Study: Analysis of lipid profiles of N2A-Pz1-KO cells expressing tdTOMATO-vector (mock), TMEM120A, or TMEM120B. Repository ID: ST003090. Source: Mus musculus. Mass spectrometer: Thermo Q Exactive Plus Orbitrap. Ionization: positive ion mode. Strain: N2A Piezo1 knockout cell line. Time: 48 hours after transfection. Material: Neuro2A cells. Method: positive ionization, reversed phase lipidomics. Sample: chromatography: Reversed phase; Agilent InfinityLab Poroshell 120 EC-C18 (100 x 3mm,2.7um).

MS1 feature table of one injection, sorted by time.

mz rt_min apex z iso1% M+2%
829.714 14.84 6.3e5 - - -
643.607 14.84 5.3e5 - - -
671.614 14.84 3.9e5 - - -
598.551 14.84 3.8e5 - - -
827.670 14.84 2.4e5 - - -
674.643 14.84 2.0e5 - - -
668.620 14.85 1.4e6 - - -
1401.978 14.85 8.1e5 - - -
668.655 14.85 6.0e5 1 52 -
921.713 14.85 4.0e5 - - -
678.602 14.85 3.9e5 - - -
878.663 14.85 3.8e5 1 67 -
1393.993 14.85 3.7e5 - - -
744.635 14.85 3.4e5 1 65 -
461.366 14.85 3.0e5 - - -
700.644 14.86 1.5e6 1 46 -
1013.620 14.86 1.1e6 - - -
691.606 14.86 7.8e5 - - -
588.498 14.86 7.5e5 1 40 -
762.638 14.86 7.5e5 1 61 -
710.665 14.86 6.8e5 1 51 -
628.551 14.86 6.6e5 - - -
832.678 14.86 5.9e5 1 69 -
724.681 14.86 3.4e5 1 56 -
948.726 14.86 2.9e5 - - -
1056.294 14.86 2.8e5 - - -
228.196 14.86 2.2e5 - - -
1375.961 14.86 2.1e5 - - -
430.258 14.86 1.7e5 - - -
766.580 14.86 1.7e5 - - -
1097.619 14.88 6.5e5 1 70 -
1014.652 14.88 6.1e5 1 58 -
914.658 14.88 4.6e5 - - -
624.565 14.88 4.4e5 - - -
1084.731 14.88 4.0e5 - - -
1019.608 14.88 3.7e5 1 62 -
1423.961 14.88 3.7e5 1 119 -
776.690 14.88 3.3e5 1 66 -
726.660 14.88 2.6e5 - - -
618.618 14.88 2.6e5 - - -
304.248 14.88 2.4e5 - - -
785.669 14.88 2.1e5 - - -
658.577 14.88 2.0e5 - - -
614.607 14.88 1.6e5 - - -
789.656 14.89 1.4e6 1 23 -
897.632 14.89 8.4e5 1 60 -
628.587 14.89 7.3e5 1 43 -
1042.683 14.89 5.1e5 1 60 -
1392.988 14.89 4.5e5 - - -
750.752 14.89 3.7e5 - - -
1098.746 14.89 2.9e5 1 71 -
332.149 14.89 2.5e5 - - -
806.690 14.91 1.4e6 - - -
623.681 14.91 9.5e5 1 41 -
672.592 14.91 8.6e5 1 54 -
671.558 14.91 6.5e5 1 47 -
1016.825 14.91 5.1e5 1 69 -
551.587 14.91 4.7e5 1 43 -
589.555 14.91 3.6e5 - - -
680.433 14.91 3.1e5 - - -
1395.003 14.91 2.7e5 1 77 -
316.321 14.91 2.0e5 - - -
703.574 14.91 1.6e5 - - -
637.697 14.92 1.3e6 - - -
648.592 14.92 1.0e6 - - -
1014.624 14.92 6.5e5 - - -
1402.982 14.92 6.4e5 1 80 -
884.709 14.92 6.2e5 1 63 -
1449.976 14.92 3.8e5 1 71 -
1469.021 14.92 2.8e5 1 89 -
632.570 14.93 3.5e5 - - -
420.319 14.93 3.4e5 - - -
1120.130 14.93 3.1e5 1 70 -
1129.316 14.93 2.4e5 1 79 -
771.653 14.93 1.8e5 - - -
587.585 14.95 1.2e6 1 40 -
1472.040 14.95 6.9e5 - - -
569.550 14.95 5.0e5 - - -
236.113 14.95 4.0e5 - - -
1188.156 14.95 3.4e5 1 73 -
807.693 14.95 3.3e5 - - -
1030.647 14.95 2.2e5 - - -
268.299 14.95 2.1e5 - - -
840.728 14.95 2.1e5 - - -
1128.315 14.95 2.0e5 - - -
239.127 14.95 1.7e5 - - -
1421.016 14.96 1.3e6 - - -
610.660 14.96 1.1e6 1 49 -
534.561 14.96 1.0e6 - - -
654.603 14.96 1.0e6 1 42 -
857.718 14.96 9.7e5 - - -
679.430 14.96 7.7e5 - - -
1427.994 14.96 7.5e5 1 86 -
640.552 14.96 6.6e5 1 65 -
920.710 14.96 6.1e5 - - -
649.596 14.96 5.6e5 - - -
843.730 14.96 5.5e5 1 62 -
662.644 14.96 2.8e5 - - -
682.670 14.96 2.7e5 - - -
1146.145 14.96 2.5e5 - - -
